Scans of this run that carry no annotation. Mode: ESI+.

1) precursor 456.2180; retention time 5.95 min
147.1203 (43), 149.0176 (39), 215.0751 (43), 223.0944 (38), 363.7634 (100), 375.2470 (42), 376.1941 (55), 428.1362 (38), 437.2459 (45), 439.2205 (44)

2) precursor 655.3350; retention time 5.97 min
257.0796 (78), 344.1616 (69), 375.0807 (72), 444.3318 (100), 495.2294 (68), 528.1415 (72), 533.7264 (89), 557.3003 (96), 619.3219 (86), 633.9568 (68)

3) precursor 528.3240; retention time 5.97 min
98.0730 (100), 112.1150 (65), 133.0858 (86), 177.1364 (88), 207.0619 (74), 245.1452 (75), 425.1482 (54), 430.2803 (52), 439.1847 (51), 488.1985 (62)

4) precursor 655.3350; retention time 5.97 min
133.0858 (44), 165.1351 (34), 462.2923 (48), 470.1881 (42), 478.2097 (57), 498.6802 (88), 559.6136 (100), 609.2952 (73), 618.3143 (42), 647.4312 (48)

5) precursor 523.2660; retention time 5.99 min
157.0718 (55), 361.2024 (74), 391.1221 (57), 448.2823 (70), 461.4785 (52), 483.7741 (64), 484.2840 (88), 496.9364 (100), 506.3728 (57), 515.2553 (62)

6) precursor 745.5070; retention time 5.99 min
134.0947 (3), 191.0817 (1), 269.2001 (1), 441.1265 (1), 523.1950 (2), 596.5532 (3), 700.3001 (2), 701.9747 (3), 722.8879 (1), 745.5176 (100)

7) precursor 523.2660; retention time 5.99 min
112.1159 (71), 155.0918 (92), 168.1506 (84), 192.1092 (100), 222.0568 (92), 379.0849 (85), 421.2054 (74), 424.2089 (70), 493.2058 (74), 494.7630 (93)

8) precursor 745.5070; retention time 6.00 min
243.1477 (1), 281.1120 (1), 377.1558 (1), 392.0911 (1), 420.1488 (1), 444.7038 (1), 619.2245 (1), 685.2797 (1), 692.9791 (1), 745.5148 (100)

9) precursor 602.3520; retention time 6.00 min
133.0875 (8), 215.1274 (100), 259.1487 (8), 259.1592 (18), 259.1678 (7), 303.1828 (21), 347.2095 (13), 391.2422 (7), 567.3331 (6), 587.5750 (4)

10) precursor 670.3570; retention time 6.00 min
113.1004 (63), 358.9659 (59), 437.1362 (89), 449.2273 (94), 581.6862 (100), 587.0285 (81), 596.2292 (69), 653.3586 (63), 654.3845 (61), 667.0833 (67)

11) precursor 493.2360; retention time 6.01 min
88.0255 (25), 116.0521 (44), 136.1184 (29), 149.0213 (30), 150.1035 (24), 171.0830 (29), 229.0690 (43), 265.1111 (100), 269.1097 (70), 380.2721 (24)

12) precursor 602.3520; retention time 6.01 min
89.0594 (5), 133.0876 (7), 215.1292 (100), 259.1447 (8), 259.1594 (15), 303.1784 (27), 347.2061 (14), 391.2385 (5), 504.2273 (5), 602.3440 (7)

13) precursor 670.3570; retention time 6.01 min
583.0889 (80), 605.9567 (100)

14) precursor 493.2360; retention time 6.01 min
112.1100 (25), 116.0546 (28), 125.0648 (25), 149.0242 (67), 265.1113 (100), 269.0976 (65), 289.1942 (42), 435.1261 (34), 448.8958 (26), 475.2208 (28)

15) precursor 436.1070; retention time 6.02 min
112.1121 (100), 113.1143 (7), 123.0825 (14), 145.1050 (3), 151.0736 (5), 179.1108 (5), 209.1175 (5), 248.9771 (3), 307.0144 (6), 307.0244 (3)

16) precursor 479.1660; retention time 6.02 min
230.1492 (31), 287.1343 (25), 292.1356 (21), 293.1371 (23), 319.1200 (30), 324.1679 (26), 337.1334 (87), 340.1785 (24), 435.1993 (100), 436.2058 (48)

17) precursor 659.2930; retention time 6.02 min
144.0779 (24), 174.0927 (93), 202.0863 (100), 202.0954 (31), 375.0877 (16), 563.2076 (16), 597.7681 (19), 615.2930 (17), 645.5766 (25), 659.2953 (23)

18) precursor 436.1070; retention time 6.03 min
112.1122 (100), 113.1112 (2), 123.0831 (15), 209.1173 (8), 213.1134 (3), 248.9739 (6), 248.9893 (5), 307.0197 (7), 308.2277 (7), 309.2193 (2)

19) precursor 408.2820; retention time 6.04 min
112.1106 (16), 133.1031 (16), 233.1928 (49), 261.1845 (100), 272.2002 (48), 273.2011 (18), 290.2156 (91), 308.2256 (63), 326.2271 (25), 390.3043 (18)

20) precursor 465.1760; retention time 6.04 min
100.1204 (46), 136.0767 (45), 166.1302 (45), 264.1586 (41), 282.2500 (67), 320.2428 (46), 334.1859 (100), 384.1984 (43), 394.1862 (39), 424.1766 (41)

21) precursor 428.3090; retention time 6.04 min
142.1231 (100), 143.1311 (7), 149.0200 (6), 149.0293 (14), 242.2137 (85), 243.2178 (18), 254.2104 (6), 261.1933 (6), 400.3358 (7), 410.3270 (7)

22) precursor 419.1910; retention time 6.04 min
95.0525 (5), 135.0809 (23), 161.0939 (4), 161.1043 (5), 173.0974 (11), 183.1700 (4), 209.1183 (38), 234.1131 (100), 235.1165 (20), 319.2345 (4)

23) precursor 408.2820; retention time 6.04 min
112.1133 (40), 233.1884 (35), 261.1865 (81), 262.1935 (28), 272.2038 (25), 290.2125 (100), 291.2136 (53), 308.2203 (59), 326.2318 (34), 390.2932 (20)

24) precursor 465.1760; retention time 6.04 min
114.0903 (49), 133.0902 (60), 282.2396 (100), 282.2544 (60), 341.6717 (44), 360.1468 (69), 389.0967 (65), 424.2636 (45), 447.2206 (64), 448.3108 (62)

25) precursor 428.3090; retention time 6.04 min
112.1163 (12), 142.1228 (90), 143.1254 (9), 149.0275 (20), 242.2081 (35), 242.2157 (100), 243.2207 (18), 254.2085 (9), 314.2387 (20), 346.2238 (11)

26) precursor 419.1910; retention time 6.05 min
135.0818 (31), 161.0959 (10), 162.1033 (8), 173.0963 (8), 209.1181 (36), 221.1371 (8), 234.1132 (100), 318.1077 (10), 337.2432 (9), 419.1902 (15)

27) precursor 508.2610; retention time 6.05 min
121.1099 (90), 275.2116 (100), 435.1468 (94)

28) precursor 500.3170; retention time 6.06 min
282.1460 (100), 283.2003 (77), 338.1469 (63), 348.0686 (54), 381.0685 (57), 413.1126 (63), 454.1158 (52), 456.3329 (57), 479.0441 (72), 482.3268 (66)

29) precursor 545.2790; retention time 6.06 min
89.0615 (69), 210.1491 (67), 261.1332 (67), 268.2180 (88), 348.1458 (71), 432.7926 (75), 446.1676 (93), 464.3303 (97), 466.8036 (100), 515.2916 (67)

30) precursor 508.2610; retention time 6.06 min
266.1675 (100)

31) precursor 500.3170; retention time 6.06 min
105.0713 (57), 276.7942 (100), 282.1443 (51), 317.2127 (50), 326.2574 (91), 333.7611 (66), 339.0997 (66), 379.3059 (56), 453.7954 (49), 459.1891 (40)

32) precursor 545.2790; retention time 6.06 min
104.1111 (70), 112.0849 (94), 266.1652 (67), 297.1401 (63), 324.7593 (80), 347.1350 (100), 371.7395 (90), 451.2402 (93), 452.7307 (81), 481.3690 (84)

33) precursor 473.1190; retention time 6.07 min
149.0226 (93), 149.0289 (44), 150.0321 (14), 177.0632 (17), 193.0495 (100), 194.0513 (21), 237.0745 (86), 367.6642 (14), 387.0894 (15), 418.3979 (13)

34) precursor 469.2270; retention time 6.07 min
112.1140 (48), 124.0628 (43), 159.1129 (50), 239.1035 (100), 292.2016 (47), 311.0643 (44), 342.2590 (45), 388.2297 (59), 413.3138 (52), 424.1586 (44)

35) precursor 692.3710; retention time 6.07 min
245.1325 (48), 426.2138 (84), 497.7364 (58), 569.5469 (47), 576.3135 (60), 583.6119 (100), 591.7922 (94), 620.2239 (59), 666.8662 (50), 675.4166 (52)

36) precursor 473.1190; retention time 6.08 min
97.0688 (9), 101.0687 (10), 149.0248 (76), 150.0364 (21), 171.1010 (12), 193.0511 (100), 237.0786 (24), 286.1527 (10), 305.2714 (24), 438.2912 (15)

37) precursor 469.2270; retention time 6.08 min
100.1180 (53), 114.0944 (53), 115.0866 (32), 223.1292 (30), 301.2394 (32), 310.1477 (34), 369.2441 (42), 391.7469 (100), 397.3452 (31), 426.2164 (31)

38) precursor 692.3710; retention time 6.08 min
183.1501 (58), 342.1512 (65), 500.2510 (79), 500.5255 (68), 526.2938 (79), 629.4429 (61), 631.7444 (64), 656.7587 (64), 671.4993 (67), 672.2853 (100)

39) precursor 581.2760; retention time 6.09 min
142.0885 (26), 146.0608 (92), 231.1479 (42), 259.1469 (100), 275.1339 (12), 275.1427 (15), 282.1138 (17), 395.1994 (15), 440.2207 (15), 441.2128 (15)

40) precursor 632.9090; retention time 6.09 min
301.2045 (73), 351.2330 (69), 390.1169 (82), 415.2090 (66), 418.2616 (60), 439.1748 (60), 557.1575 (67), 599.2700 (96), 623.9316 (100), 631.2874 (67)

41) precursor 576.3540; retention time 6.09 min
149.1053 (77), 324.1767 (80), 325.1384 (56), 338.9572 (52), 375.9248 (97), 420.2196 (100), 432.2513 (57), 514.2905 (52), 551.8972 (52), 569.2952 (69)

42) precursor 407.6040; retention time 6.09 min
100.1190 (21), 112.1145 (37), 114.0927 (100), 133.1010 (20), 210.1443 (22), 213.1915 (30), 322.2543 (27), 346.1826 (18), 367.0163 (33), 389.2265 (30)

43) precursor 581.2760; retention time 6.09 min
142.0839 (35), 142.0923 (24), 146.0620 (99), 203.1611 (17), 231.1482 (27), 259.1445 (100), 261.1563 (20), 275.1382 (17), 441.3427 (23), 581.2829 (31)

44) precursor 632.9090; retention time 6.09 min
202.1137 (80), 265.0780 (64), 429.1723 (66), 490.3047 (68), 568.9048 (70), 577.7817 (67), 583.2546 (100), 603.9241 (78), 606.9692 (70), 616.3807 (96)

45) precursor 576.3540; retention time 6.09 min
155.0968 (64), 178.0639 (50), 270.1956 (61), 296.1470 (58), 353.1643 (55), 434.4668 (51), 435.1353 (52), 479.1634 (100), 548.2863 (66), 556.2816 (66)

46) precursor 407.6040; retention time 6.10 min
100.1086 (17), 114.0921 (100), 148.1209 (15), 159.1295 (19), 210.1586 (16), 220.1840 (17), 266.1770 (19), 324.7571 (16), 326.2878 (16), 391.3093 (16)

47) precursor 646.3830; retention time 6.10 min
133.0829 (17), 177.1265 (6), 215.1277 (100), 216.1349 (9), 259.1559 (24), 303.1794 (20), 556.3370 (7), 611.3655 (16), 612.3668 (15), 646.3901 (16)

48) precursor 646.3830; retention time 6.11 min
89.0637 (9), 133.0874 (12), 215.1299 (100), 259.1535 (18), 259.1687 (9), 303.1748 (11), 303.1908 (11), 347.2119 (16), 611.3590 (13), 629.3791 (11)

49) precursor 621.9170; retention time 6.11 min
111.0864 (70), 245.1850 (48), 341.2534 (35), 451.2497 (41), 481.2975 (39), 511.2204 (39), 549.4069 (100), 549.8966 (99), 584.9183 (42), 604.2827 (34)

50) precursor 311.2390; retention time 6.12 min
100.1079 (36), 100.1135 (100), 101.1185 (5), 112.1113 (5), 166.1565 (17), 166.1658 (7), 194.1463 (6), 194.1562 (28), 293.2567 (22), 294.2602 (6)

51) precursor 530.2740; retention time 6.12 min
112.1126 (64), 194.1249 (71), 210.1520 (100), 336.1599 (56), 432.1548 (91), 478.7462 (56), 504.2068 (58)

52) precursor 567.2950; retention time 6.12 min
114.0907 (100), 114.0963 (67), 130.0919 (60), 149.0227 (66), 207.0742 (65), 378.2692 (67), 381.7989 (95), 409.2188 (66), 485.2418 (53), 504.1119 (55)

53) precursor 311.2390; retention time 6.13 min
83.0871 (6), 98.1015 (7), 100.1128 (100), 112.0490 (3), 149.1010 (4), 166.1590 (27), 194.1535 (28), 195.1600 (5), 293.2594 (23), 294.2652 (4)

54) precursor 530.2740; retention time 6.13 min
100.1142 (100), 265.1157 (78), 339.8385 (75), 387.1725 (79), 470.0928 (73), 483.0847 (80), 516.8336 (68)

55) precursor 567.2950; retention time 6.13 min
98.1056 (57), 196.1213 (50), 229.0570 (70), 264.7022 (100), 273.1686 (95), 373.7190 (55), 466.2287 (54), 484.3199 (57), 506.2164 (54), 550.3096 (69)

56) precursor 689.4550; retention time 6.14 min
376.2323 (67), 379.1859 (65), 445.8869 (58), 464.1037 (54), 530.7382 (68), 536.2158 (54), 538.1945 (55), 558.2775 (100), 670.5167 (62), 672.2847 (62)

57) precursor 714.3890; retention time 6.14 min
112.1129 (83), 166.1025 (80), 184.0686 (58), 348.2211 (60), 575.7684 (100), 652.1227 (56), 668.2678 (62), 696.2868 (52), 697.3681 (70), 705.5129 (83)

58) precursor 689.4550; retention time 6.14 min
112.1136 (79), 279.1078 (58), 363.2367 (58), 414.3637 (74), 455.3463 (55), 554.4271 (64), 592.2632 (76), 600.2894 (100), 672.2765 (75), 672.3369 (67)

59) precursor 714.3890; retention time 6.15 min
288.1505 (8), 445.8267 (13), 567.3929 (11), 568.3442 (12), 616.3023 (11), 660.1638 (7), 671.3597 (11), 692.8676 (8), 698.3157 (8), 714.3879 (100)

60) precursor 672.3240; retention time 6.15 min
310.1776 (100), 311.1834 (19), 342.2245 (20), 363.1649 (25), 363.1766 (28), 376.2292 (25), 421.2381 (63), 421.2544 (66), 422.2476 (51), 662.9901 (34)

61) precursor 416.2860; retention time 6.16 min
112.1151 (43), 145.1065 (34), 151.0779 (46), 168.1430 (39), 247.1671 (33), 316.2339 (57), 335.1580 (47), 344.2096 (34), 399.2097 (43), 399.2328 (100)

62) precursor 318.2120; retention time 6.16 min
119.0841 (5), 173.1045 (7), 180.1378 (5), 190.1604 (100), 191.1641 (15), 208.1647 (6), 218.1564 (15), 236.1664 (44), 301.1791 (5), 307.1357 (5)

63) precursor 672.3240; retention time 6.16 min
310.1767 (100), 363.1756 (80), 364.1676 (23), 376.2385 (28), 421.2438 (81), 558.1761 (26), 602.1467 (23), 633.3021 (22), 655.3530 (41), 656.2684 (68)

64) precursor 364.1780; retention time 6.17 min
93.0718 (40), 121.1097 (100), 149.0258 (69), 209.0836 (40), 209.1275 (37), 249.1473 (40), 263.1250 (57), 327.9799 (53), 346.2372 (33), 347.1863 (48)

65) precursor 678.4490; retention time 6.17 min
173.1431 (38), 336.9982 (57), 447.0624 (38), 537.3429 (56), 560.2687 (41), 582.7624 (38), 605.9351 (99), 606.4506 (43), 661.3469 (38), 669.9633 (100)

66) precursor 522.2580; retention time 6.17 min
118.9805 (48), 241.1430 (73), 261.0846 (55), 271.0595 (50), 290.1267 (47), 393.1142 (50), 402.2208 (62), 462.1607 (60), 487.7664 (45), 503.7399 (100)

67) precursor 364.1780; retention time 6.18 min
112.1110 (51), 209.0869 (100), 230.1682 (79), 237.2017 (52), 265.1495 (55), 273.2313 (54), 282.1587 (54), 303.1605 (74), 307.1524 (61), 336.2432 (56)

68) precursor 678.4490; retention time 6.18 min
110.0959 (50), 334.1698 (50), 441.2487 (100), 492.8540 (98), 511.3879 (61), 606.4308 (83), 614.9618 (73), 669.4867 (59), 669.9652 (71), 670.4620 (56)

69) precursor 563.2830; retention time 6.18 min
177.1151 (75), 207.0621 (100), 275.1112 (65), 306.2244 (92), 452.2342 (54), 465.2501 (54), 468.8206 (75), 490.3126 (54), 491.1779 (80), 536.3519 (58)

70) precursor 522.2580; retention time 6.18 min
223.1007 (65), 227.1117 (75), 290.1461 (89), 309.3008 (89), 339.6743 (57), 365.2074 (60), 426.2990 (89), 432.2031 (63), 479.3054 (100), 480.7669 (82)

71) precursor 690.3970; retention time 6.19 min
177.1131 (12), 215.1274 (100), 216.1367 (12), 252.0707 (25), 259.1548 (21), 303.1832 (29), 304.1947 (14), 347.2055 (22), 363.1470 (12), 655.3903 (19)

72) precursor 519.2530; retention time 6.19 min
99.0440 (19), 151.1318 (19), 177.1188 (27), 182.1252 (20), 310.0683 (23), 381.8139 (40), 431.2297 (24), 490.2534 (26), 501.2300 (20), 519.2492 (100)

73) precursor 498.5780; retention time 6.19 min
174.1521 (67), 185.1837 (74), 209.1526 (54), 239.0956 (80), 255.1259 (57), 305.1613 (74), 387.1937 (100), 388.2287 (94), 416.1115 (71), 437.1438 (79)

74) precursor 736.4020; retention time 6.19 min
178.1190 (2), 312.9547 (1), 551.8505 (1), 593.2837 (4), 620.0515 (3), 629.3514 (2), 636.2748 (2), 654.3171 (1), 657.6497 (3), 736.4113 (100)

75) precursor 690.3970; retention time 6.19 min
133.0845 (18), 215.1279 (100), 216.1297 (9), 252.0767 (11), 259.1503 (25), 285.1916 (8), 303.1829 (30), 347.2050 (15), 655.3770 (8), 655.4000 (19)

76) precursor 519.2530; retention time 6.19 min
94.0655 (22), 196.1398 (44), 265.1062 (28), 316.1225 (30), 340.0831 (21), 450.1973 (28), 490.2560 (23), 498.9426 (44), 504.9421 (24), 519.2478 (100)

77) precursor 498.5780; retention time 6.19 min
84.0881 (61), 211.0989 (63), 246.0737 (84), 301.1459 (51), 341.8520 (48), 345.1389 (100), 357.1483 (48), 412.2905 (93), 455.3139 (65), 464.2760 (81)

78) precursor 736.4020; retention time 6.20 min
431.1253 (2), 456.1942 (2), 555.2704 (3), 632.7855 (2), 639.2157 (2), 679.3920 (2), 707.9019 (2), 708.6928 (3), 718.4007 (2), 736.4106 (100)

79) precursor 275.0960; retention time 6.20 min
91.0557 (41), 105.0289 (32), 105.0346 (100), 111.0811 (29), 129.0743 (45), 131.0843 (30), 155.0858 (68), 183.1211 (32), 211.1091 (34), 211.1190 (37)

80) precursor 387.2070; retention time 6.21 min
97.1035 (46), 114.0973 (27), 125.0975 (100), 171.1039 (43), 185.0950 (58), 274.1488 (36), 287.1079 (25), 305.1430 (29), 305.9087 (22), 387.2094 (21)

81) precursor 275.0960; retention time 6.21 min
77.0390 (27), 91.0547 (37), 105.0328 (100), 105.0392 (42), 111.0790 (35), 141.0702 (30), 155.0859 (61), 183.1189 (45), 211.1125 (31), 229.1170 (26)

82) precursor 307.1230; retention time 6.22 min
91.0541 (50), 105.0302 (73), 105.0377 (100), 155.0860 (37), 171.0800 (40), 183.1191 (71), 193.1050 (26), 211.1062 (25), 211.1151 (100), 229.1263 (34)

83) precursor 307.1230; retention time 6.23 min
91.0549 (100), 105.0327 (54), 105.0386 (96), 143.0828 (38), 155.0862 (56), 173.0654 (32), 183.1153 (56), 201.1321 (31), 211.1153 (72), 229.1244 (41)

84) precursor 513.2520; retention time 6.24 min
137.1012 (63), 142.8221 (46), 165.0721 (61), 184.0820 (82), 234.1096 (49), 234.1590 (100), 276.0919 (46), 359.7176 (43), 454.1931 (46), 478.3792 (49)

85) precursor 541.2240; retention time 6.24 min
84.0833 (8), 99.0452 (37), 117.0527 (10), 266.2216 (10), 274.0929 (9), 328.6718 (12), 370.2287 (9), 409.1906 (12), 439.1970 (10), 541.2280 (100)

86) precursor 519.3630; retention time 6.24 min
141.0762 (45), 149.0664 (100), 196.1689 (42), 199.1069 (52), 244.2108 (42), 268.2039 (41), 268.2260 (63), 282.0893 (42), 341.2467 (55), 460.7871 (46)

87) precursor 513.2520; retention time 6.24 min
161.1160 (22), 187.1326 (17), 304.1189 (18), 316.1961 (29), 383.2100 (39), 394.2116 (22), 460.2454 (21), 484.2688 (27), 508.7919 (23), 513.2515 (100)

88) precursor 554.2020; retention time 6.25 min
232.0799 (86), 261.1379 (49), 298.8769 (86), 330.1356 (73), 330.1515 (54), 331.1498 (53), 345.1475 (100), 346.1533 (57), 436.2358 (43), 477.3021 (64)

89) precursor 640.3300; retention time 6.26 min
184.0740 (100), 185.0798 (4), 581.3224 (3), 600.3478 (2), 640.3250 (13)

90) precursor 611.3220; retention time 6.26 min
112.1070 (20), 112.1141 (16), 222.1220 (17), 233.0770 (16), 267.2169 (16), 352.1883 (38), 448.9993 (16), 537.2031 (100), 553.3915 (22), 593.9719 (22)

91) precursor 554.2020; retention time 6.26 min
112.1150 (29), 179.0772 (20), 232.0643 (20), 280.1353 (21), 330.1406 (100), 330.1521 (74), 345.1468 (76), 431.3338 (65), 525.2646 (29), 532.2863 (19)

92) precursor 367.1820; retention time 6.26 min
112.1132 (58), 113.1147 (36), 155.1348 (38), 189.0978 (33), 191.0806 (45), 194.1198 (35), 280.2121 (33), 285.1732 (100), 287.1333 (45), 309.0743 (42)

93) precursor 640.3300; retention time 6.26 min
114.0925 (3), 184.0722 (100), 184.0806 (36), 185.0757 (3), 185.0829 (2), 224.1401 (3), 443.3045 (4), 483.1520 (3), 581.3381 (7), 582.3497 (3)

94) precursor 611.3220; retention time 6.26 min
120.0847 (47), 139.1229 (58), 169.1490 (35), 192.1565 (37), 457.2741 (39), 537.1854 (100), 537.2093 (75), 567.3137 (38), 587.8598 (35), 595.4182 (45)

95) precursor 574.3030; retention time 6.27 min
86.1017 (74), 133.0850 (69), 259.0860 (61), 305.2140 (78), 395.2145 (66), 395.3590 (93), 414.7866 (85), 467.7352 (64), 498.2219 (79), 527.2462 (100)

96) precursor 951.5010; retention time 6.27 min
552.2119 (10), 583.4887 (11), 702.3262 (19), 785.5878 (12), 790.3384 (16), 912.5831 (21), 915.1890 (11), 933.8282 (22), 942.2721 (19), 951.5100 (100)

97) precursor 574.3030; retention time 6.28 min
121.1083 (48), 237.1578 (52), 368.2964 (71), 400.2743 (45), 452.8719 (56), 491.1411 (72), 544.3071 (100), 544.3342 (51), 557.3693 (47), 559.3080 (67)

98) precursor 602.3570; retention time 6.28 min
99.0482 (57), 182.0797 (46), 196.1822 (70), 228.1610 (36), 464.3416 (46), 502.4102 (60), 571.8199 (36), 581.3157 (35), 585.2218 (49), 585.3515 (100)

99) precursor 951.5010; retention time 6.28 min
533.2373 (6), 534.1408 (11), 610.2425 (6), 726.2632 (8), 750.3251 (6), 909.5476 (5), 910.4622 (7), 920.0008 (6), 935.5503 (8), 951.5080 (100)

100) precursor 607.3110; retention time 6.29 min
247.1690 (62), 369.1950 (90), 370.7491 (66), 453.1368 (90), 459.7536 (88), 493.1813 (100), 528.3950 (76), 531.2850 (76), 590.2819 (66), 590.3387 (72)

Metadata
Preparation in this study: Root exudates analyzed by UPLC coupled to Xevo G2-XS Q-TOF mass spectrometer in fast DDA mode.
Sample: run type: pooled QC
Study: CoverCrop RootExudates LCMS/MS DDA
Keywords: cover crops
Repository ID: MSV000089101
